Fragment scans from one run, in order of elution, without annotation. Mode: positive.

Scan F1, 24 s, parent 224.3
57.0 9%
73.0 6%
91.0 4%
93.2 6%
98.1 9%
114.1 100%
121.2 3%
132.1 16%
138.1 2%
142.1 55%
156.1 3%
160.1 21%
165.2 4%
224.4 10%

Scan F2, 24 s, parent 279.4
57.1 2%
71.2 1%
81.2 1%
85.0 1%
95.2 2%
118.1 1%
121.2 1%
133.2 1%
135.3 1%
136.1 1%
149.2 16%
172.1 2%
173.5 2%
173.5 2%
184.1 1%
201.2 1%
216.2 2%
219.3 43%
234.2 1%
256.1 2%
279.4 100%
279.4 1%
279.5 1%
279.5 2%

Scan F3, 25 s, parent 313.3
85.0 38%
91.1 8%
103.1 6%
149.2 5%
173.5 6%
175.1 22%
193.1 60%
203.1 2%
211.1 37%
216.1 6%
221.1 2%
221.1 32%
229.2 2%
231.1 6%
234.2 4%
239.2 23%
249.1 4%
249.1 79%
262.2 2%
267.2 100%
268.2 11%
268.2 3%
272.2 5%
285.2 9%
290.2 6%
291.2 8%
313.5 2%

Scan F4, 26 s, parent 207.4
55.1 3%
57.0 3%
57.1 6%
85.0 100%
89.1 7%
103.1 20%
121.1 8%
126.1 16%
131.1 5%
144.1 16%
149.1 13%
167.2 6%
190.2 11%
207.3 3%

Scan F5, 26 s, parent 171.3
55.1 34%
56.0 5%
57.1 13%
72.0 8%
72.1 81%
73.0 3%
83.2 26%
89.0 5%
89.2 54%
95.1 5%
97.1 5%
107.2 8%
108.1 9%
111.2 8%
111.2 7%
112.1 5%
112.1 3%
115.1 6%
116.1 4%
125.2 7%
126.1 10%
130.1 6%
131.1 4%
135.2 8%
149.1 20%
153.2 11%
171.2 5%
171.3 7%
171.3 16%
171.3 100%

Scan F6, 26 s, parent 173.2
53.2 2%
55.1 2%
67.1 8%
71.0 3%
71.0 12%
71.1 4%
73.0 26%
81.2 3%
81.6 2%
85.1 4%
89.1 4%
91.0 14%
91.0 17%
93.7 2%
102.4 2%
109.0 5%
109.1 3%
109.2 3%
109.2 10%
112.1 3%
114.1 31%
126.1 3%
132.1 6%
132.1 100%
150.1 20%
150.1 63%
155.1 9%
173.2 43%
173.3 8%
173.3 2%
173.3 4%
173.5 6%

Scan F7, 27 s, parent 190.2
65.1 5%
73.0 3%
90.0 3%
91.0 10%
108.1 3%
121.1 14%
121.2 3%
126.1 2%
131.1 5%
134.1 3%
149.1 23%
149.2 100%
167.2 48%
173.5 4%
190.2 8%
190.3 3%
190.3 3%

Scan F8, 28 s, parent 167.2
55.1 5%
55.1 3%
57.0 8%
57.1 10%
75.1 5%
79.1 6%
81.2 3%
85.0 100%
93.2 6%
95.1 4%
103.1 4%
103.1 5%
103.1 26%
105.2 2%
107.2 11%
109.2 8%
121.1 14%
121.2 7%
125.2 3%
126.1 2%
126.1 5%
139.2 3%
144.1 7%
149.2 7%
149.2 10%
167.2 4%
167.3 10%

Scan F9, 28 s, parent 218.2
56.0 14%
91.0 2%
97.1 15%
105.1 8%
108.1 3%
115.1 58%
119.1 3%
123.2 3%
129.1 3%
131.1 3%
132.1 2%
133.1 10%
136.1 10%
149.1 8%
151.2 4%
154.1 2%
159.1 3%
167.2 3%
177.1 100%
183.3 2%
190.2 3%
195.2 11%
208.2 2%

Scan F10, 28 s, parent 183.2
57.0 15%
60.0 3%
73.0 21%
91.0 11%
95.2 2%
114.1 100%
119.1 13%
123.2 3%
132.1 54%
137.1 2%
142.1 11%
142.1 4%
155.1 7%
160.1 18%

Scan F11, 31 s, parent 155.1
67.1 3%
73.0 93%
73.1 3%
81.2 2%
91.0 77%
109.1 17%
114.1 100%
114.2 7%
132.1 60%
150.1 5%
155.1 8%
155.3 4%

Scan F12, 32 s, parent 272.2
67.8 4%
81.2 6%
85.0 55%
97.3 4%
103.1 15%
117.6 4%
121.1 4%
144.1 4%
148.7 4%
149.4 5%
165.1 6%
173.5 13%
175.1 67%
186.4 4%
193.1 100%
203.1 11%
211.1 26%
221.1 11%
221.1 45%
231.1 21%
239.2 7%
249.1 56%
250.1 4%
255.4 6%
267.2 12%

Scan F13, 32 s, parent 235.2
57.1 3%
64.0 2%
73.0 3%
91.0 3%
91.1 3%
93.2 3%
105.2 3%
114.1 33%
132.1 16%
133.2 3%
147.2 3%
171.1 12%
171.2 2%
173.5 7%
175.2 3%
175.3 3%
189.1 67%
194.1 45%
207.1 4%
208.2 6%
212.2 100%
217.3 3%
217.3 3%
217.4 4%
230.2 3%
235.2 11%
235.3 3%
235.3 3%
235.4 7%
235.4 10%

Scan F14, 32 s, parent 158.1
50.0 6%
53.3 6%
53.8 6%
55.0 11%
55.1 6%
57.1 19%
58.1 8%
59.1 6%
60.1 6%
66.7 5%
71.0 6%
88.8 6%
89.0 7%
95.2 17%
95.8 6%
102.2 29%
112.1 25%
114.1 14%
117.1 16%
130.1 60%
148.1 7%
158.1 56%
158.3 38%
158.3 9%
158.3 100%
158.3 11%

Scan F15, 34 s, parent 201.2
57.0 3%
60.1 3%
73.0 5%
81.2 2%
95.2 2%
114.1 8%
116.1 17%
123.2 3%
132.1 100%
133.1 2%
134.1 8%
150.1 59%
155.1 4%
156.1 4%
160.1 19%
173.2 10%
178.1 3%
178.2 24%
201.2 3%

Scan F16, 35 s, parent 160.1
57.0 22%
60.1 8%
71.0 5%
73.0 17%
90.1 2%
91.0 13%
114.1 39%
116.1 27%
132.1 100%
134.1 3%
142.1 4%
150.1 20%
155.1 2%
160.2 2%

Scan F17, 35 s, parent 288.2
173.5 4%
181.1 5%
209.1 17%
227.1 100%
232.1 2%
237.1 5%
250.2 8%
255.1 27%
265.1 11%
283.2 31%

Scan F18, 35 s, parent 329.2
99.1 5%
173.0 2%
191.1 11%
209.1 60%
219.1 6%
227.1 22%
237.1 31%
247.1 23%
255.1 8%
265.1 100%
266.1 5%
283.2 15%
288.2 3%

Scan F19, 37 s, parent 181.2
55.0 4%
57.0 3%
58.0 19%
71.0 6%
89.0 3%
93.2 3%
99.1 2%
112.1 27%
117.1 100%
121.2 4%
123.2 3%
130.1 16%
135.2 2%
135.3 3%
140.1 4%
140.1 31%
153.1 2%
158.1 4%
163.3 3%
181.2 2%
181.3 2%
181.3 8%

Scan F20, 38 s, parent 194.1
58.1 9%
71.0 37%
71.0 7%
89.0 25%
89.1 4%
107.2 4%
112.1 100%
130.1 24%
130.1 5%
135.2 35%
153.1 3%
171.1 7%
171.1 2%
173.5 3%
189.1 4%
194.1 3%
194.3 35%

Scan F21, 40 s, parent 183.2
57.0 15%
73.0 21%
91.0 12%
109.1 2%
114.1 100%
119.1 9%
123.2 3%
132.1 55%
142.1 11%
142.1 3%
155.1 7%
160.1 18%
183.2 2%

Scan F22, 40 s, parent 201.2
57.0 4%
60.1 3%
73.0 3%
81.2 2%
95.2 2%
114.1 10%
116.1 39%
123.2 2%
132.1 100%
134.1 5%
142.1 3%
150.1 18%
155.1 3%
156.1 2%
160.1 29%
178.1 2%
178.2 8%

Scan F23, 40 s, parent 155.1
73.0 98%
91.0 77%
109.1 17%
114.1 100%
114.2 5%
132.1 61%
150.1 5%
155.1 7%
155.3 3%

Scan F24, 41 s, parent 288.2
173.0 4%
181.1 6%
191.1 15%
202.1 4%
209.1 100%
219.1 4%
227.1 39%
232.1 2%
237.1 36%
247.1 10%
255.1 8%
265.1 39%
283.2 5%

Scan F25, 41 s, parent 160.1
57.0 16%
60.1 9%
71.0 3%
73.0 31%
91.0 15%
109.1 4%
114.1 38%
116.1 8%
132.1 100%
134.1 5%
150.1 54%
155.1 5%
160.1 3%
160.2 2%

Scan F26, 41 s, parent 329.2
99.1 5%
173.0 2%
191.1 12%
209.1 58%
219.1 5%
227.1 21%
237.1 32%
247.1 23%
255.1 9%
265.1 100%
266.1 4%
283.2 17%
288.2 2%

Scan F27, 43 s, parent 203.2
55.1 5%
57.0 2%
85.0 100%
97.2 5%
98.1 2%
103.1 23%
116.1 7%
121.1 9%
125.2 4%
126.1 3%
134.1 9%
144.1 23%
152.2 3%
162.2 49%
173.5 3%
175.2 2%
180.2 2%
180.2 12%
185.2 5%
198.2 2%

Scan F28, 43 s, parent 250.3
77.1 4%
85.0 14%
99.1 4%
105.1 32%
124.1 7%
124.2 7%
158.0 4%
168.1 5%
171.1 6%
173.5 13%
177.1 15%
177.2 8%
186.2 5%
186.2 6%
189.1 5%
191.1 15%
197.1 6%
199.1 16%
203.3 7%
204.3 43%
205.1 14%
206.3 5%
207.1 12%
209.1 10%
209.2 25%
215.1 5%
222.3 6%
225.2 33%
227.1 32%
228.2 10%
232.3 100%
233.2 11%
250.3 32%
250.4 4%
250.4 5%
250.4 4%

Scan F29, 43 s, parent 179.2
56.0 4%
57.0 4%
65.1 7%
73.1 1%
81.2 1%
97.1 2%
97.1 2%
98.1 1%
105.2 2%
110.1 1%
115.1 5%
115.1 18%
118.2 3%
119.2 1%
120.1 4%
123.2 1%
128.1 2%
133.2 2%
133.2 2%
133.2 2%
133.2 3%
136.2 2%
137.2 1%
138.1 1%
138.2 2%
138.2 9%
146.8 1%
151.3 2%
156.1 1%
161.2 14%
161.2 2%
161.3 1%
164.2 1%
179.2 2%
179.2 100%
179.3 4%

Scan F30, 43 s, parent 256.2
85.0 11%
133.0 10%
159.1 7%
167.1 3%
173.5 4%
175.3 3%
177.1 14%
195.1 100%
205.1 6%
209.3 2%
210.2 2%
213.2 2%
218.2 7%
223.2 28%
233.2 12%
233.2 6%
246.2 2%
251.2 57%
256.5 6%

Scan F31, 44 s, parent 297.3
85.0 4%
159.1 2%
159.1 5%
177.1 33%
187.1 4%
195.1 12%
205.1 23%
215.1 11%
223.2 6%
233.2 100%
234.2 5%
251.2 18%
256.2 5%

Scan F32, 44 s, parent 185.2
57.0 4%
85.0 100%
98.1 2%
103.1 21%
116.1 4%
121.1 8%
126.1 7%
134.1 3%
144.1 14%
162.2 7%

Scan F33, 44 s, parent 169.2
69.1 10%
82.1 6%
87.1 16%
100.1 31%
105.1 22%
110.1 5%
118.2 62%
123.1 5%
123.2 3%
128.1 85%
136.2 91%
141.2 6%
146.2 100%
151.2 9%
159.2 9%
164.2 32%
169.2 10%

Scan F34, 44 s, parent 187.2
82.1 4%
87.1 3%
100.1 27%
110.1 3%
118.2 56%
128.1 37%
136.2 8%
141.2 2%
146.2 100%
159.2 3%
164.2 6%
169.2 3%

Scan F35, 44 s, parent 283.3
85.0 6%
173.1 8%
183.1 5%
191.2 13%
201.1 2%
201.2 70%
202.2 4%
214.2 8%
219.2 17%
219.2 100%
220.2 6%
232.2 23%
237.2 6%
242.2 27%
260.3 37%
261.3 3%

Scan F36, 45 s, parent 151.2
69.1 23%
82.1 12%
87.1 36%
100.1 60%
105.1 58%
110.1 6%
118.2 48%
123.1 15%
123.2 7%
128.1 100%
141.2 6%
146.2 45%
151.2 10%

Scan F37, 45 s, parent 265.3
135.1 2%
155.1 2%
163.2 3%
173.1 11%
183.1 4%
191.2 19%
201.2 68%
202.2 3%
219.2 100%
220.2 5%
224.2 4%
242.2 7%

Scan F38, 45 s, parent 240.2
57.0 3%
85.0 100%
91.1 6%
103.1 23%
114.1 4%
121.1 8%
130.1 9%
133.1 4%
146.9 2%
158.1 9%
161.1 9%
173.5 3%
173.5 3%
176.2 3%
189.1 18%
199.1 13%
199.2 4%
207.2 6%
217.2 68%
235.2 24%
240.4 23%

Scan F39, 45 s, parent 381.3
66.6 2%
78.0 2%
81.0 2%
88.5 3%
91.1 100%
119.0 3%
165.1 6%
173.5 13%
199.2 7%
201.8 2%
205.1 3%
205.2 28%
209.9 2%
219.2 5%
221.2 10%
245.1 9%
273.2 49%
285.2 14%
288.9 2%
335.3 11%
353.3 4%
359.2 6%
381.6 8%

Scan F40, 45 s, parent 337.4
61.0 3%
75.6 3%
76.0 4%
91.1 91%
144.8 4%
161.9 4%
165.0 4%
165.1 14%
173.5 22%
178.3 4%
201.2 6%
205.2 29%
215.1 11%
219.2 7%
223.2 10%
233.2 25%
253.6 4%
270.7 4%
337.4 100%
337.5 9%
337.5 13%
337.5 24%
337.6 13%

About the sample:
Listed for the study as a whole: Synechococcus, environmental samples
Mass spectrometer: Orbitrap ID-X
Method: Orbitrap ID-X, positive mode, MS2
Extract: PPL solid-phase extraction
Study: DOM Interlab-LCMS 2021 - lab13
